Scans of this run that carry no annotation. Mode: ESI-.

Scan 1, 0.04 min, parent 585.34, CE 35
mz,intensity
235.15,9
349.22,5
367.14,100
368.12,20
409.10,27
410.18,4
421.13,5

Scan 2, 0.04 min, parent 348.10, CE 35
mz,intensity
206.93,100
208.01,8
278.95,11
280.80,5
288.91,3
290.80,58
302.78,7
303.94,91
304.95,16
320.89,3

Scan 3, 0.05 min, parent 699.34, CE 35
mz,intensity
207.15,16
347.57,24
350.69,11
423.24,12
430.83,17
478.95,18
492.10,11
533.11,17
538.13,18
540.00,9
542.73,24
543.51,13
545.10,21
563.58,25
582.91,13
592.87,82
593.48,13
594.27,19
595.01,9
601.55,18
618.57,51
619.27,14
629.33,25
630.68,19
637.87,17
640.69,10
642.74,12
651.62,73
652.51,100
653.18,69
653.83,26
655.06,40
662.23,15
672.42,16
677.29,21
679.53,26

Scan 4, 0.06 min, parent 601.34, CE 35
mz,intensity
179.16,3
232.90,7
357.49,4
367.14,36
368.33,7
380.09,9
381.26,5
386.39,4
421.20,76
422.18,9
423.91,4
425.55,6
482.07,5
488.89,6
502.96,4
511.51,6
513.90,11
528.90,6
530.76,4
531.80,8
532.76,24
533.79,12
534.54,8
542.10,4
543.04,4
553.69,15
554.77,35
555.76,28
556.94,4
557.78,4
558.54,6
572.11,5
583.20,25
584.52,4
592.25,7
599.39,100

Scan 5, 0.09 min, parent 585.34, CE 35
mz,intensity
235.13,8
349.16,5
367.12,100
368.24,15
409.12,21
410.13,5
421.06,5

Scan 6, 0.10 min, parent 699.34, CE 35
mz,intensity
254.96,20
324.25,19
344.85,16
348.01,15
456.70,11
480.04,18
480.92,17
514.88,14
523.79,14
524.57,18
538.53,12
583.34,22
593.07,57
594.15,19
601.54,43
604.25,11
614.27,9
619.18,14
622.88,13
626.94,32
629.17,19
630.99,17
631.72,30
632.40,9
633.42,15
634.62,10
642.66,19
651.63,59
652.50,100
653.27,69
654.21,15
657.12,21
662.84,13
675.85,15
679.61,36
697.18,14

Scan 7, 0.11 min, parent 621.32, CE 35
mz,intensity
432.82,3
551.60,8
573.69,18
574.75,8
575.78,11
584.04,3
585.18,100
586.29,11

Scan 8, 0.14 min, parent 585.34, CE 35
mz,intensity
235.17,8
349.15,5
367.12,100
368.13,17
409.17,24
410.24,4
421.01,4

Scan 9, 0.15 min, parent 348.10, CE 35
mz,intensity
207.03,92
208.01,5
278.93,9
280.95,4
288.96,7
290.85,63
300.97,5
302.94,5
304.04,100
305.01,12
320.82,3

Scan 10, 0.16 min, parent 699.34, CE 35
mz,intensity
347.85,18
377.98,13
386.88,20
477.92,15
481.89,12
487.88,19
505.64,11
537.93,23
538.95,26
545.90,19
557.10,20
559.08,11
561.89,16
562.90,14
573.42,19
581.84,12
583.05,14
593.01,52
594.00,24
603.06,12
607.14,31
631.14,17
631.75,13
635.94,19
640.53,61
641.67,16
642.32,29
644.82,15
651.27,69
652.78,100
653.63,35
654.29,47
655.03,20
670.43,12
675.82,16
680.29,14

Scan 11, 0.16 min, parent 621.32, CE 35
mz,intensity
537.73,3
551.64,7
553.01,5
573.77,18
574.72,9
575.68,3
576.88,3
585.16,100
586.19,43
590.08,4
601.81,6
602.58,8

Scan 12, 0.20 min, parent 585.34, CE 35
mz,intensity
235.10,10
349.16,6
367.17,100
368.21,16
409.16,24
410.23,5
421.18,5

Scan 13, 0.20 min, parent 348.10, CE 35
mz,intensity
207.02,100
208.09,8
278.96,8
280.96,4
288.79,3
290.94,57
304.00,94
305.08,12

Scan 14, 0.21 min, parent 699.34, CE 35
mz,intensity
204.57,15
270.13,16
347.91,68
395.34,15
405.30,15
461.81,17
506.23,20
515.19,29
538.00,32
538.81,22
540.77,19
547.91,20
562.85,25
593.06,76
594.12,32
602.21,23
606.59,31
609.33,67
611.47,15
619.27,33
628.09,20
629.64,34
630.58,55
631.72,19
632.86,19
637.16,21
640.73,46
642.61,20
650.83,26
652.52,100
653.13,92
653.96,61
658.19,15
669.61,22
670.32,30
681.67,18

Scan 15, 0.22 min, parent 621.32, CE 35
mz,intensity
400.83,5
551.77,6
552.74,8
573.79,20
574.64,7
575.59,9
579.00,4
585.21,100
586.36,20
603.20,4

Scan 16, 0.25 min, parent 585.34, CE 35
mz,intensity
235.11,8
349.11,4
367.10,100
368.12,15
409.09,21
410.17,4
421.20,5

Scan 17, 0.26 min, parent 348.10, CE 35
mz,intensity
206.96,100
208.00,8
278.93,9
280.87,5
290.86,55
302.86,5
304.04,96
305.07,10

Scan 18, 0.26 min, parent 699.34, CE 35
mz,intensity
271.01,7
287.12,8
300.35,7
347.50,24
429.27,8
460.00,9
464.20,13
495.15,7
536.37,12
537.98,19
546.66,8
558.00,9
562.30,8
592.45,7
593.25,21
595.01,18
606.47,12
607.46,22
618.61,13
619.50,17
630.92,17
641.03,15
641.95,24
642.75,6
650.38,15
651.67,39
652.54,100
653.68,36
654.39,6
658.59,6
672.30,7
679.59,9
680.55,9
682.03,15
682.84,7
699.44,22

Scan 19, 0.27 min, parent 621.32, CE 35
mz,intensity
483.74,7
486.02,4
551.66,5
553.82,7
573.39,9
574.30,15
575.66,17
576.78,8
585.19,100
586.22,18
601.65,4
603.57,4

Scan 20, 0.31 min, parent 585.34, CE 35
mz,intensity
235.10,11
349.18,5
367.19,100
368.14,20
409.16,26
410.25,5
421.22,3

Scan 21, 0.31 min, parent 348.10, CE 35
mz,intensity
206.95,92
207.95,7
278.91,8
280.89,3
290.86,49
304.06,100
305.17,8

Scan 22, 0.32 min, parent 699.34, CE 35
mz,intensity
347.81,20
388.09,10
460.04,12
462.77,11
464.21,15
519.91,11
538.07,16
538.91,24
540.91,14
542.18,9
545.97,22
550.14,11
555.97,10
557.76,11
562.49,10
563.60,22
582.31,11
584.25,12
592.99,26
599.19,9
601.43,12
609.58,21
618.94,33
629.32,13
630.62,21
631.64,23
640.78,36
641.97,26
642.76,30
651.49,71
652.75,100
653.70,33
654.93,26
678.91,21
681.77,13
683.86,12

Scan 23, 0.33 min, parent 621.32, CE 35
mz,intensity
484.76,5
538.43,4
551.69,5
552.75,5
573.75,13
574.86,5
575.87,8
585.22,100
586.36,10

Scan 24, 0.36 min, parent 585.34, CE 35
mz,intensity
235.05,10
349.23,5
367.14,100
368.10,18
409.11,22
410.12,5
421.14,3

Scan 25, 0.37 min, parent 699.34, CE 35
mz,intensity
269.95,14
349.05,24
466.93,15
479.64,11
485.73,9
495.89,8
537.39,11
538.03,38
539.01,16
540.51,9
541.14,13
544.74,11
546.51,8
573.69,8
582.97,20
593.07,67
594.01,21
595.03,30
598.82,9
601.66,36
607.13,27
618.89,62
629.82,15
630.85,99
631.91,15
640.72,33
642.43,59
647.45,10
651.64,59
652.72,100
653.54,50
654.35,25
655.18,32
656.10,19
661.78,8
662.63,45

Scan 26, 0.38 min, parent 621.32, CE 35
mz,intensity
551.67,6
553.04,5
573.78,19
574.71,13
585.20,100
586.28,17
601.59,4
602.68,5

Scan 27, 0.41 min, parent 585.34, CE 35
mz,intensity
235.13,9
349.20,5
367.16,100
368.25,18
409.19,26
410.29,6
421.15,5

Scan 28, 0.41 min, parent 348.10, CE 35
mz,intensity
207.01,91
208.10,6
278.92,8
290.82,43
304.01,100
305.05,8

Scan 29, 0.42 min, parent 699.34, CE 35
mz,intensity
208.11,11
314.15,10
347.87,31
457.03,14
463.75,15
493.93,23
495.54,11
496.65,11
515.62,9
537.88,38
538.92,28
541.35,14
563.40,10
575.12,22
581.62,14
589.00,10
592.99,52
594.56,17
602.30,11
616.99,11
619.08,38
619.93,9
621.29,19
630.23,22
631.27,25
632.07,11
640.87,51
642.71,50
651.52,55
652.92,100
653.77,68
654.85,24
656.66,25
681.64,13
682.51,9
699.29,13

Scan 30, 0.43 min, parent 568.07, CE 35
mz,intensity
206.99,30
218.82,8
304.05,22
318.83,3
325.01,6
346.01,8
347.79,100
348.68,8
428.77,4
430.65,11
431.26,3
432.74,8
470.19,3
494.87,4
498.58,25
500.31,17
500.96,22
504.79,3
506.04,3
509.01,6
510.95,6
520.01,4
520.75,22
521.81,17
522.63,22
524.38,4
549.63,8
551.13,10

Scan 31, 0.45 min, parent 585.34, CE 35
mz,intensity
217.09,3
235.10,8
349.02,4
367.17,100
368.23,16
409.13,26
410.02,6
421.02,4

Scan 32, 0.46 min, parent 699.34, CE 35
mz,intensity
224.76,5
304.12,5
347.86,36
348.79,14
388.08,6
516.56,5
538.09,60
541.25,7
561.63,13
562.98,5
563.79,5
576.16,11
582.08,11
585.39,7
593.19,16
593.96,20
601.35,14
607.84,6
609.74,6
612.51,4
618.94,29
620.05,24
625.11,6
629.38,10
630.71,21
631.86,14
639.89,11
640.74,32
642.59,12
650.59,5
651.78,27
653.04,100
654.24,13
663.17,6
681.58,12
688.16,10

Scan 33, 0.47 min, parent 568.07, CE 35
mz,intensity
207.06,15
304.08,17
347.85,100
348.98,9
419.89,4
427.26,3
432.73,18
498.74,21
499.69,15
500.67,25
509.01,4
510.88,3
520.58,15
521.85,24
522.76,30
523.54,6
524.82,4
543.78,3
550.93,7
567.72,5

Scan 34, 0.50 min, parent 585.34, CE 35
mz,intensity
235.16,8
349.16,5
367.13,100
368.20,18
409.15,19
410.12,5
421.10,4

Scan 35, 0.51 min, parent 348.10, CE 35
mz,intensity
206.97,100
208.14,4
278.81,6
290.82,48
304.04,100
305.05,9

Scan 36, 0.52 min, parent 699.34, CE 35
mz,intensity
287.05,5
304.13,12
347.99,21
348.83,7
349.75,6
494.03,9
495.20,5
503.97,5
522.78,11
538.10,33
540.16,6
541.26,10
542.06,7
543.05,8
545.84,9
562.35,8
593.09,40
594.12,12
601.41,27
619.04,19
620.31,9
629.37,7
630.31,6
630.91,8
632.71,14
640.01,9
640.64,16
641.71,12
642.75,42
652.21,49
653.23,100
654.33,20
655.08,19
658.58,7
680.74,6
689.42,12

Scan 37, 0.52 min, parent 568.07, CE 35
mz,intensity
207.08,13
218.76,3
304.01,23
347.79,100
415.90,4
432.59,8
495.16,7
498.62,10
500.33,19
508.86,5
510.88,7
519.84,3
520.76,20
521.78,12
522.79,6
548.40,8
549.40,4

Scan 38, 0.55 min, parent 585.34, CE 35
mz,intensity
235.16,10
349.23,6
367.18,100
368.27,16
409.10,23
410.12,6
421.20,5

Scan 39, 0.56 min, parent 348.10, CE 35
mz,intensity
206.98,99
208.12,5
278.83,7
280.94,3
290.82,40
304.03,100
305.16,8

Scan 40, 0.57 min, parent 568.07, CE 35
mz,intensity
207.12,20
218.95,3
304.20,11
322.94,5
324.92,3
347.85,100
348.87,5
432.38,9
484.16,4
498.82,3
500.79,14
520.73,14
521.76,13
522.75,16
524.01,3
549.81,7
550.76,4

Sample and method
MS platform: Thermo Scientific LTQ FT
